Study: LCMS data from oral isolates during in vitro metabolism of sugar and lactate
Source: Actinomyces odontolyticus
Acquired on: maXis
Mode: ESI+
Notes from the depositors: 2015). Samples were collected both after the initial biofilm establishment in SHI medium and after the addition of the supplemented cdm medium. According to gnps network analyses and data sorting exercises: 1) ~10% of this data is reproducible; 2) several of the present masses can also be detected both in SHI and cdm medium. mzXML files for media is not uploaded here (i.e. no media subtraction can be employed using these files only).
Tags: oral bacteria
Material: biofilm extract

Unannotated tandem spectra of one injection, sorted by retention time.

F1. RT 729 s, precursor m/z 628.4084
mz: [107.964, 119.083, 135.085, 172.113, 173.076, 215.142, 286.309, 296.189, 337.275, 339.283, 341.250, 343.221, 384.215, 389.932, 424.904, 426.066, 436.231, 561.715, 617.415, 625.074, 626.368, 628.410]
height: [96, 111, 107, 118, 109, 142, 100, 106, 127, 235, 111, 111, 98, 115, 109, 115, 122, 104, 107, 127, 147, 999]

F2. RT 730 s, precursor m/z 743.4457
mz: [116.053, 172.116, 173.116, 174.110, 184.072, 185.072, 335.252, 383.216, 384.219, 385.213]
height: [186, 401, 46, 27, 118, 30, 26, 999, 235, 44]

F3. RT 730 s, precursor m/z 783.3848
mz: [116.049, 156.138, 172.114, 173.117, 179.134, 184.072, 185.082, 218.060, 335.250, 352.107, 383.209, 419.335, 423.155, 424.161, 425.151, 439.128, 439.156, 471.097, 489.551, 494.567, 780.545, 783.379]
height: [116, 325, 294, 132, 77, 999, 84, 137, 140, 140, 156, 109, 723, 187, 198, 110, 139, 98, 90, 120, 112, 551]

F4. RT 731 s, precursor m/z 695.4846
mz: [107.050, 116.052, 118.049, 135.004, 172.115, 173.117, 175.108, 184.073, 335.258, 336.255, 337.102, 337.257, 363.275, 383.089, 383.216, 384.219, 384.293, 385.214, 419.335, 522.356, 560.753, 695.487]
height: [39, 103, 49, 65, 527, 123, 53, 52, 343, 87, 33, 53, 42, 36, 999, 324, 42, 122, 35, 36, 33, 34]

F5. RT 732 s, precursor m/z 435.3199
mz: [101.112, 124.086, 157.099, 164.142, 172.116, 179.072, 197.083, 210.182, 240.963, 270.208, 301.138, 313.167, 337.194, 339.236, 376.171, 377.272, 379.308, 386.266, 415.261, 417.271, 431.977, 435.318]
height: [108, 85, 237, 80, 112, 105, 82, 99, 82, 106, 108, 89, 92, 97, 97, 99, 92, 105, 88, 92, 86, 999]

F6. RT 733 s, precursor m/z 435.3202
mz: [114.055, 116.051, 157.098, 172.113, 201.203, 203.173, 211.147, 211.188, 255.126, 264.153, 269.189, 291.841, 299.249, 355.211, 374.836, 397.226, 420.317, 433.266, 433.310, 433.372, 433.778, 435.316]
height: [132, 168, 165, 192, 107, 105, 127, 163, 165, 114, 136, 130, 139, 121, 114, 228, 112, 114, 134, 101, 121, 999]

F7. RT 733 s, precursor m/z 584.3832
mz: [135.006, 150.133, 184.895, 206.975, 270.978, 272.308, 272.925, 282.280, 282.343, 283.281, 300.286, 335.258, 399.217, 447.812, 535.556, 542.170, 564.530, 565.535, 581.304, 581.901, 582.391, 584.383]
height: [89, 86, 101, 77, 124, 83, 90, 999, 111, 204, 392, 86, 101, 85, 114, 90, 354, 216, 86, 82, 95, 916]

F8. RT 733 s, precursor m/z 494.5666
mz: [123.119, 135.004, 150.126, 184.074, 196.991, 201.127, 228.118, 253.926, 270.318, 293.200, 341.200, 356.837, 411.272, 446.306, 448.006, 465.370, 468.984, 477.320, 491.313, 492.311, 492.780, 494.564]
height: [75, 62, 77, 75, 79, 66, 62, 80, 62, 61, 57, 76, 65, 74, 84, 70, 84, 130, 70, 168, 65, 999]

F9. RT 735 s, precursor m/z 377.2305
mz: [100.073, 130.885, 156.138, 157.143, 172.118, 213.115, 258.885, 264.998, 301.145, 314.211, 331.086, 335.322, 337.249, 338.280, 339.185, 355.264, 356.138, 361.302, 362.169, 365.143, 374.983, 377.228]
height: [85, 70, 999, 154, 209, 92, 74, 74, 84, 85, 73, 106, 60, 68, 70, 61, 73, 66, 61, 91, 67, 200]

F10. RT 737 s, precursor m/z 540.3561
mz: [122.009, 133.080, 169.118, 185.890, 256.261, 257.260, 283.250, 284.295, 285.317, 311.293, 312.298, 313.315, 336.171, 336.920, 360.761, 446.874, 466.337, 497.385, 521.405, 536.574, 538.469, 540.356]
height: [79, 88, 89, 96, 112, 86, 102, 96, 107, 307, 96, 83, 78, 84, 84, 78, 81, 78, 83, 138, 79, 999]

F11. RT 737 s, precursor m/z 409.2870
mz: [113.021, 119.083, 131.156, 137.133, 159.075, 163.114, 175.147, 185.131, 202.989, 241.189, 250.172, 257.177, 268.267, 294.899, 319.262, 342.236, 369.213, 370.250, 371.243, 407.238, 407.322, 409.287]
height: [160, 125, 123, 125, 106, 146, 120, 123, 169, 116, 173, 109, 150, 127, 257, 164, 113, 111, 125, 150, 733, 999]

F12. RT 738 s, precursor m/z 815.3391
mz: [116.052, 140.144, 151.156, 172.115, 173.116, 184.073, 185.076, 205.121, 285.029, 287.024, 384.063, 439.134, 440.137, 441.130, 442.131, 443.122, 466.900, 491.313, 506.839, 784.481, 812.684, 813.681]
height: [105, 89, 49, 416, 77, 689, 123, 54, 55, 46, 57, 999, 378, 464, 53, 67, 48, 57, 52, 61, 64, 242]

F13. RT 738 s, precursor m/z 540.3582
mz: [156.142, 177.110, 184.893, 191.971, 254.043, 258.264, 270.976, 284.292, 288.993, 311.296, 312.291, 383.116, 389.896, 408.911, 454.950, 474.933, 492.307, 538.443, 538.505, 538.535, 538.808, 540.357]
height: [271, 271, 356, 271, 382, 261, 261, 417, 251, 311, 256, 271, 261, 251, 351, 281, 371, 286, 311, 452, 251, 999]

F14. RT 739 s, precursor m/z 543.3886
mz: [107.087, 116.053, 135.004, 156.134, 156.976, 200.941, 236.936, 237.117, 256.265, 262.138, 298.853, 301.183, 311.295, 355.125, 525.481, 540.316, 540.357, 540.531, 540.862, 541.347, 541.544, 543.388]
height: [120, 147, 143, 109, 136, 111, 165, 120, 240, 113, 118, 136, 195, 127, 120, 186, 217, 299, 168, 147, 267, 999]

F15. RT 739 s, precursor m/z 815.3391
mz: [116.052, 140.140, 172.115, 173.114, 174.112, 184.073, 185.072, 285.027, 286.030, 286.305, 287.034, 384.057, 439.132, 440.135, 441.131, 442.130, 443.133, 444.128, 471.105, 634.854, 812.666, 813.680]
height: [136, 61, 414, 63, 59, 686, 59, 45, 37, 47, 42, 50, 999, 240, 561, 202, 64, 36, 73, 37, 56, 216]

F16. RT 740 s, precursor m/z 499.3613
mz: [151.070, 178.133, 226.953, 227.199, 240.056, 246.191, 247.153, 255.129, 280.887, 298.234, 380.875, 384.047, 402.445, 431.315, 496.516, 496.565, 496.834, 497.168, 497.295, 497.342, 497.837, 499.359]
height: [61, 63, 51, 57, 52, 54, 56, 57, 52, 55, 66, 53, 48, 52, 48, 80, 130, 60, 65, 77, 51, 999]

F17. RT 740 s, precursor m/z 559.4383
mz: [135.006, 140.087, 149.098, 189.122, 196.111, 221.156, 256.263, 257.268, 310.251, 323.214, 325.131, 351.858, 385.289, 391.230, 433.248, 483.870, 490.450, 493.334, 534.364, 556.477, 557.414, 557.594]
height: [100, 100, 121, 106, 93, 118, 999, 176, 121, 91, 104, 102, 110, 108, 137, 108, 112, 118, 97, 95, 108, 106]

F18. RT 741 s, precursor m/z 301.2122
mz: [95.089, 111.082, 147.081, 167.142, 173.154, 179.107, 182.164, 197.948, 219.198, 233.074, 240.167, 257.249, 258.249, 259.253, 259.285, 269.040, 276.258, 279.913, 282.287, 299.173, 299.355, 301.210]
height: [172, 140, 122, 110, 129, 140, 156, 202, 172, 124, 131, 181, 377, 110, 115, 115, 177, 138, 175, 179, 126, 999]

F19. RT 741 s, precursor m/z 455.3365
mz: [112.991, 139.135, 140.145, 159.090, 173.128, 187.026, 201.127, 219.004, 219.130, 236.038, 252.046, 267.163, 279.078, 301.034, 378.347, 417.279, 452.310, 452.425, 452.525, 453.339, 453.431, 455.335]
height: [62, 81, 130, 64, 60, 65, 65, 61, 58, 74, 56, 69, 58, 67, 71, 167, 60, 60, 62, 82, 106, 999]

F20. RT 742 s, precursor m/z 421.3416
mz: [107.048, 123.117, 135.092, 140.065, 159.080, 161.127, 163.076, 240.173, 245.080, 282.282, 285.333, 295.196, 303.228, 313.206, 314.203, 317.716, 331.215, 365.136, 380.285, 405.358, 419.288, 421.339]
height: [56, 56, 66, 69, 57, 68, 67, 70, 64, 99, 73, 59, 81, 147, 57, 67, 122, 80, 58, 58, 397, 999]

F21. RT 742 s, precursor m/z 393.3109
mz: [115.087, 116.090, 129.072, 137.065, 172.121, 173.015, 175.994, 186.012, 193.050, 199.030, 214.250, 228.055, 263.846, 313.170, 349.195, 351.295, 352.370, 353.316, 391.180, 391.236, 391.311, 393.309]
height: [111, 18, 12, 12, 10, 11, 11, 12, 11, 11, 11, 10, 13, 28, 12, 11, 11, 11, 11, 18, 29, 999]

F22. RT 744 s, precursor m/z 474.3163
mz: [107.048, 108.059, 116.056, 145.099, 149.059, 163.110, 167.065, 172.113, 174.111, 200.958, 202.974, 288.029, 297.025, 336.923, 386.303, 401.089, 419.345, 433.272, 472.107, 472.290, 472.384, 474.313]
height: [390, 198, 302, 192, 478, 314, 292, 314, 185, 189, 192, 189, 185, 185, 189, 217, 239, 198, 295, 311, 185, 999]

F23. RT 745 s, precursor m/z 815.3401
mz: [116.053, 117.055, 140.144, 172.116, 173.121, 174.109, 184.073, 185.075, 234.036, 285.030, 286.029, 382.062, 384.056, 439.132, 439.188, 440.134, 441.130, 442.132, 444.125, 813.676]
height: [167, 21, 42, 480, 69, 21, 263, 26, 26, 45, 33, 43, 20, 999, 24, 255, 586, 106, 27, 66]

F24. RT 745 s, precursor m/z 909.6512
mz: [130.974, 228.960, 306.036, 327.067, 354.206, 370.970, 385.195, 434.889, 439.135, 444.101, 464.358, 483.892, 507.184, 553.469, 747.094, 763.458, 774.546, 817.462, 839.287, 874.723, 907.664, 909.649]
height: [43, 47, 50, 39, 40, 38, 39, 44, 68, 39, 40, 50, 64, 42, 38, 45, 38, 48, 37, 47, 40, 999]

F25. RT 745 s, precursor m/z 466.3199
mz: [184.890, 209.199, 214.253, 217.190, 219.101, 243.065, 252.279, 259.945, 281.183, 284.111, 301.715, 314.740, 344.960, 449.354, 451.315, 456.866, 457.491, 463.247, 463.312, 464.233, 464.425, 466.317]
height: [41, 40, 37, 38, 57, 41, 38, 44, 37, 45, 47, 52, 54, 40, 48, 39, 48, 46, 48, 51, 110, 999]

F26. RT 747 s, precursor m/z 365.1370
mz: [98.984, 149.130, 158.960, 165.976, 171.117, 174.124, 223.206, 226.956, 267.218, 267.267, 284.299, 284.326, 299.142, 306.277, 307.285, 322.223, 325.349, 343.247, 354.386, 363.192, 363.275, 365.137]
height: [327, 316, 304, 327, 264, 327, 230, 258, 207, 281, 201, 253, 218, 333, 247, 241, 258, 201, 287, 236, 459, 999]

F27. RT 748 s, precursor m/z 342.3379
mz: [111.118, 123.117, 124.999, 156.139, 184.071, 198.183, 216.025, 245.071, 257.021, 284.027, 285.300, 286.306, 295.922, 302.120, 303.221, 303.249, 315.312, 325.308, 340.096, 340.226, 340.395, 342.336]
height: [129, 92, 131, 142, 126, 129, 133, 113, 99, 96, 96, 117, 170, 133, 115, 147, 110, 209, 94, 94, 90, 999]

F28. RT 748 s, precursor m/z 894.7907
mz: [135.003, 172.112, 226.971, 236.015, 282.901, 347.222, 363.253, 364.318, 365.139, 365.266, 365.324, 366.313, 392.281, 422.941, 440.130, 511.357, 553.460, 554.454, 555.467, 609.263, 698.898, 890.712]
height: [97, 100, 107, 100, 94, 93, 125, 999, 223, 111, 310, 91, 88, 100, 130, 115, 772, 246, 107, 110, 97, 97]

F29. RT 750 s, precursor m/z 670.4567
mz: [150.127, 172.117, 226.952, 243.954, 244.262, 262.145, 294.944, 296.206, 313.932, 334.310, 359.658, 361.272, 368.193, 528.025, 541.922, 542.927, 581.383, 598.499, 604.526, 605.533, 643.690, 670.458]
height: [145, 162, 142, 125, 125, 130, 145, 140, 160, 125, 172, 125, 147, 140, 132, 157, 167, 127, 422, 140, 145, 999]

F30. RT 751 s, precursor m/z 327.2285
mz: [97.063, 118.979, 121.100, 126.098, 171.133, 192.178, 214.183, 227.878, 251.124, 253.169, 267.274, 284.295, 285.193, 286.317, 294.223, 296.087, 311.311, 312.226, 319.063, 325.207, 325.234, 327.226]
height: [66, 55, 61, 61, 49, 52, 47, 44, 46, 61, 59, 128, 67, 61, 51, 53, 83, 50, 56, 48, 49, 999]
